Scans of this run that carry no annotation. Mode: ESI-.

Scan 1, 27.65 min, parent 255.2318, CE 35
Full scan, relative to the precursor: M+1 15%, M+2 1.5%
[m/z = 166.0529; RelativeIntensity = 3 | m/z = 255.2319; RelativeIntensity = 100]

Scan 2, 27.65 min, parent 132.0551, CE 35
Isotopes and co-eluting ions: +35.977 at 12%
[m/z = 53.0623; RelativeIntensity = 4 | m/z = 65.0131; RelativeIntensity = 5 | m/z = 106.0396; RelativeIntensity = 9 | m/z = 111.8977; RelativeIntensity = 5 | m/z = 115.9191; RelativeIntensity = 100]

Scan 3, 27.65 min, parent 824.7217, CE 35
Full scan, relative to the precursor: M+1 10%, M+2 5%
[m/z = 65.9422; RelativeIntensity = 8 | m/z = 121.9281; RelativeIntensity = 9 | m/z = 154.9467; RelativeIntensity = 8 | m/z = 188.9373; RelativeIntensity = 23 | m/z = 206.9484; RelativeIntensity = 16 | m/z = 304.7644; RelativeIntensity = 9 | m/z = 400.8654; RelativeIntensity = 19 | m/z = 454.9748; RelativeIntensity = 12 | m/z = 506.8278; RelativeIntensity = 39 | m/z = 584.8329; RelativeIntensity = 11 | m/z = 586.7516; RelativeIntensity = 11 | m/z = 612.7953; RelativeIntensity = 100 | m/z = 648.2553; RelativeIntensity = 11 | m/z = 711.3134; RelativeIntensity = 13 | m/z = 718.7573; RelativeIntensity = 25]

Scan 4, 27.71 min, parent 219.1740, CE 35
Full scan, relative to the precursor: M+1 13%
[m/z = 58.9332; RelativeIntensity = 1 | m/z = 72.5289; RelativeIntensity = 1 | m/z = 91.1870; RelativeIntensity = 3 | m/z = 182.3473; RelativeIntensity = 1 | m/z = 219.1742; RelativeIntensity = 100]

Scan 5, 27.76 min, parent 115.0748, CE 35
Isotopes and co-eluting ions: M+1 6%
[m/z = 51.9040; RelativeIntensity = 5 | m/z = 56.9942; RelativeIntensity = 11 | m/z = 59.9837; RelativeIntensity = 28 | m/z = 71.0123; RelativeIntensity = 23 | m/z = 71.0487; RelativeIntensity = 25 | m/z = 115.0749; RelativeIntensity = 100]

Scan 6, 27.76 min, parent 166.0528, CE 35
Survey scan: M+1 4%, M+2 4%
[m/z = 79.9558; RelativeIntensity = 34 | m/z = 80.9636; RelativeIntensity = 3 | m/z = 166.0528; RelativeIntensity = 100]

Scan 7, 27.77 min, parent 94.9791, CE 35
[m/z = 76.9685; RelativeIntensity = 100 | m/z = 94.9791; RelativeIntensity = 89]

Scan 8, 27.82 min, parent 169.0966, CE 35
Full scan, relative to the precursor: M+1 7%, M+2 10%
[m/z = 51.0041; RelativeIntensity = 2 | m/z = 71.0124; RelativeIntensity = 6 | m/z = 91.8908; RelativeIntensity = 2 | m/z = 125.0957; RelativeIntensity = 6 | m/z = 145.1904; RelativeIntensity = 2 | m/z = 169.0969; RelativeIntensity = 100]

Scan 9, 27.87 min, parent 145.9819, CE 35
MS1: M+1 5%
[m/z = 56.9945; RelativeIntensity = 79 | m/z = 62.0436; RelativeIntensity = 72 | m/z = 105.0441; RelativeIntensity = 100]

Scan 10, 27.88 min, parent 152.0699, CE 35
[m/z = 65.5693; RelativeIntensity = 40 | m/z = 71.3684; RelativeIntensity = 36 | m/z = 106.8956; RelativeIntensity = 47 | m/z = 108.7039; RelativeIntensity = 50 | m/z = 122.5415; RelativeIntensity = 41 | m/z = 152.0699; RelativeIntensity = 100]

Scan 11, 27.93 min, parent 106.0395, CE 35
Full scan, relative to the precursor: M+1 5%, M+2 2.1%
[m/z = 64.0177; RelativeIntensity = 9 | m/z = 65.0130; RelativeIntensity = 13 | m/z = 73.5213; RelativeIntensity = 2 | m/z = 91.1824; RelativeIntensity = 3 | m/z = 106.0395; RelativeIntensity = 100]

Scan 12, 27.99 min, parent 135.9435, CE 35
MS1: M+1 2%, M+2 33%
[m/z = 109.9405; RelativeIntensity = 100 | m/z = 135.9435; RelativeIntensity = 65]

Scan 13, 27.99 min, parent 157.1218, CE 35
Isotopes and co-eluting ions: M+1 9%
[m/z = 113.0592; RelativeIntensity = 11 | m/z = 130.0394; RelativeIntensity = 5 | m/z = 134.9720; RelativeIntensity = 3 | m/z = 136.9140; RelativeIntensity = 3 | m/z = 157.1219; RelativeIntensity = 100]

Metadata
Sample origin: Mus musculus
Acquired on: Thermo Q Exactive Orbitrap
Material: placenta
Method: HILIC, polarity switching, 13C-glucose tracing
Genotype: wild type
Run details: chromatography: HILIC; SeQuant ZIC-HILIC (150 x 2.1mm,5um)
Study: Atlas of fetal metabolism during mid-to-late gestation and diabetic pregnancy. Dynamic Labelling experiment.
